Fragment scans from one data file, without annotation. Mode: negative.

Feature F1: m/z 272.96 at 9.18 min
114.91 <59> 158.97 <999> 228.97 <267>

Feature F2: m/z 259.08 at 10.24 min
196.05 <51> 213.06 <999> 231.03 <226>

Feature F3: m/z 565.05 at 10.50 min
211.08 <40> 323.03 <999> 403.07 <30>

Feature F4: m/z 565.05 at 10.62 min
323.17 <999> 480.75 <32>

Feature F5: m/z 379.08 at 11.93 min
217.08 <74> 341.15 <999> 342.15 <329> 343.25 <82>

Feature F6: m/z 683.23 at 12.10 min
341.11 <999> 683.00 <174>

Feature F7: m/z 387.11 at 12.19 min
341.17 <999>

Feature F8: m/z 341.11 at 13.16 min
148.98 <999> 190.98 <216>

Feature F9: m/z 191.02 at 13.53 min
110.86 <999> 172.88 <199>

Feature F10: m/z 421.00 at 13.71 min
190.95 <999>

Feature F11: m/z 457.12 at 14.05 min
191.10 <137> 265.10 <999> 438.92 <130>

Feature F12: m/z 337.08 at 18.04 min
277.09 <999>

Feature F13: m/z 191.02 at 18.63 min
110.85 <999> 172.90 <198>

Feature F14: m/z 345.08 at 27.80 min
136.95 <205> 299.08 <999>

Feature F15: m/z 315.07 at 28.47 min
107.89 <51> 108.98 <108> 120.97 <32> 151.01 <57> 151.91 <406> 152.94 <999> 163.00 <102> 164.96 <115> 194.95 <47> 207.07 <34> 225.09 <83>

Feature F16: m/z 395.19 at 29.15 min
349.16 <999>

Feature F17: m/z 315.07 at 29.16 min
107.96 <60> 109.00 <79> 150.92 <39> 151.85 <357> 152.92 <999> 162.96 <88> 164.99 <130> 181.09 <33> 195.01 <38> 225.07 <72>

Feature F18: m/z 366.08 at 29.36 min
159.96 <999> 203.97 <405>

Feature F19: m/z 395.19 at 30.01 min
161.00 <55> 349.18 <999>

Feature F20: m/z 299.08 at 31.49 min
112.97 <55> 136.91 <999> 151.03 <75> 178.95 <920> 209.07 <261> 239.01 <957>

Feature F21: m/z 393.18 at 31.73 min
179.00 <50> 270.84 <41> 347.15 <999>

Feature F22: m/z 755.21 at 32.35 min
353.20 <22> 383.22 <18> 413.27 <6> 455.26 <6> 473.27 <66> 503.32 <29> 515.23 <98> 545.41 <34> 557.30 <5> 575.26 <14> 593.31 <81> 617.23 <8> 635.31 <141> 665.36 <29> 677.27 <6> 737.42 <16> 755.34 <999>

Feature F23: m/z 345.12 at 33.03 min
299.20 <999>

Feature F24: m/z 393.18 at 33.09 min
178.95 <36> 347.14 <999>

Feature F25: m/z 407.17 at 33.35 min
199.06 <71> 203.05 <999> 347.18 <94> 361.05 <101>

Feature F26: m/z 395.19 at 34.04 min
349.21 <999>

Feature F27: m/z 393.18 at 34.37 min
160.94 <36> 178.98 <50> 347.17 <999>

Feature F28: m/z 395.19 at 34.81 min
349.20 <999>

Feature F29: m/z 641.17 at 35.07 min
209.13 <173> 239.01 <222> 269.08 <143> 281.17 <40> 311.16 <63> 329.19 <55> 341.16 <49> 359.24 <45> 401.10 <999> 413.29 <88> 431.14 <822> 443.17 <31> 449.24 <64> 461.22 <292> 503.26 <267> 515.15 <37> 521.23 <775> 533.26 <173> 551.34 <111> 605.15 <56> 623.26 <156> 641.24 <264>

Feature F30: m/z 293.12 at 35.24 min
100.91 <63> 112.97 <67> 119.00 <44> 131.04 <999> 172.99 <73>

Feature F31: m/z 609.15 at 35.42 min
369.14 <189> 370.21 <38> 399.19 <193> 400.28 <63> 429.22 <76> 471.30 <67> 489.18 <999> 490.27 <233> 501.35 <38> 519.24 <252> 520.28 <55> 591.21 <68>

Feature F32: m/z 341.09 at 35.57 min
119.03 <92> 128.95 <38> 162.97 <884> 177.08 <88> 179.10 <127> 195.04 <999>

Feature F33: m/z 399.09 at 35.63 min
124.98 <76> 204.99 <999> 223.11 <114>

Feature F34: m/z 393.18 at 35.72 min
161.03 <36> 179.04 <39> 347.16 <999>

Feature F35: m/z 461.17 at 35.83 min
146.02 <110> 161.00 <92> 164.09 <123> 179.08 <999> 415.04 <765>

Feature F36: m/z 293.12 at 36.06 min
88.88 <34> 100.94 <48> 113.02 <84> 119.02 <41> 130.95 <999> 173.06 <80>

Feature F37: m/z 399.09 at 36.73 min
124.99 <64> 204.97 <999> 223.05 <116>

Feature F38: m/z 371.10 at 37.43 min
128.98 <49> 133.97 <52> 148.99 <42> 177.06 <112> 178.02 <40> 193.02 <999> 195.00 <534>

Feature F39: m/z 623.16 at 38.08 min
383.17 <676> 413.18 <294> 485.26 <40> 503.20 <999> 533.28 <170> 605.28 <52>

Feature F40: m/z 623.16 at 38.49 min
383.17 <581> 413.21 <259> 485.35 <43> 503.24 <999> 533.32 <146> 605.28 <47>

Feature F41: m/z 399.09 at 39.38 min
125.04 <68> 204.99 <999> 223.10 <190>

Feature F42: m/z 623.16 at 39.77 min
383.19 <507> 413.23 <223> 485.22 <39> 503.22 <999> 533.20 <91> 605.37 <39>

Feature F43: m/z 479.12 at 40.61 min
167.07 <163> 197.06 <58> 287.21 <34> 359.05 <999> 389.23 <242> 461.15 <74>

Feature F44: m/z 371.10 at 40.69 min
128.97 <58> 134.02 <49> 158.96 <44> 175.05 <47> 176.94 <632> 178.06 <39> 193.01 <667> 194.14 <96> 195.01 <999> 196.05 <79> 295.08 <54> 339.18 <75> 353.14 <347> 354.16 <60>

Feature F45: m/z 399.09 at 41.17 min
124.93 <60> 204.96 <999> 223.09 <378>

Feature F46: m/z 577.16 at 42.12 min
293.13 <620> 294.06 <147> 323.12 <77> 335.15 <30> 341.15 <71> 353.20 <31> 413.22 <999> 414.27 <211> 457.22 <67>

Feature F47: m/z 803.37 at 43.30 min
283.37 <39> 599.11 <37> 609.38 <87> 641.41 <142> 683.49 <146> 803.35 <999>

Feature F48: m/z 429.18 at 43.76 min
137.03 <473> 161.10 <68> 181.12 <105> 223.09 <107> 245.06 <167> 253.09 <30> 299.22 <118> 369.24 <527> 383.14 <999> 385.09 <34> 387.27 <314>

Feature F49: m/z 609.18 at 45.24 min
301.10 <999>

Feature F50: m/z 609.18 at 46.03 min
301.11 <999> 302.11 <138> 459.22 <47>

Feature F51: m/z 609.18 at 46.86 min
301.11 <999> 302.13 <178> 325.13 <99> 343.16 <132> 489.19 <123>

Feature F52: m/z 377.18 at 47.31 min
161.00 <39> 331.17 <999>

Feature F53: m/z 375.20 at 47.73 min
315.28 <999> 329.20 <46> 333.27 <57> 342.13 <50> 344.22 <37> 359.08 <813> 360.13 <224>

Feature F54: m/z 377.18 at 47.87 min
331.25 <999>

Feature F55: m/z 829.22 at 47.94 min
667.11 <6> 829.29 <999>

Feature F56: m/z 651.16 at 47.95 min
330.21 <70> 345.06 <367> 493.21 <69> 507.26 <999> 535.31 <58> 549.22 <587> 589.21 <191> 601.29 <30>

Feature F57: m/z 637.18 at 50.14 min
315.37 <37> 316.11 <81> 329.14 <95> 330.17 <118> 331.17 <999> 491.26 <66> 492.24 <207> 493.31 <451> 534.23 <122> 535.26 <276> 574.20 <72> 575.26 <99> 637.20 <46>

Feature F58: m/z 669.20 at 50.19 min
361.13 <63> 362.17 <72> 523.27 <39> 524.25 <115> 566.34 <58> 623.30 <999> 668.99 <52>

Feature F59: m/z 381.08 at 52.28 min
134.00 <51> 168.92 <328> 178.02 <36> 193.08 <999>

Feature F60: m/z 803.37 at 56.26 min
329.08 <122> 497.44 <27> 701.56 <20> 728.06 <51> 771.49 <37> 803.36 <999>

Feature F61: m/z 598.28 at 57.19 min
179.02 <119> 210.10 <159> 254.03 <805> 272.16 <999> 325.21 <99> 469.34 <206> 580.33 <384> 598.50 <60>

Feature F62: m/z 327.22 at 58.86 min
155.07 <35> 165.11 <54> 171.15 <259> 183.18 <34> 185.06 <44> 193.06 <59> 197.16 <35> 209.14 <140> 211.07 <487> 221.15 <193> 227.18 <36> 229.12 <999> 239.18 <154> 247.20 <114> 273.25 <89> 291.25 <715> 309.28 <189>

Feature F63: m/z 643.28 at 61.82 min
488.30 <45> 520.30 <250> 521.24 <65> 567.39 <256> 568.40 <86> 611.29 <999> 612.41 <280>

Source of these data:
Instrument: LTQ-FT
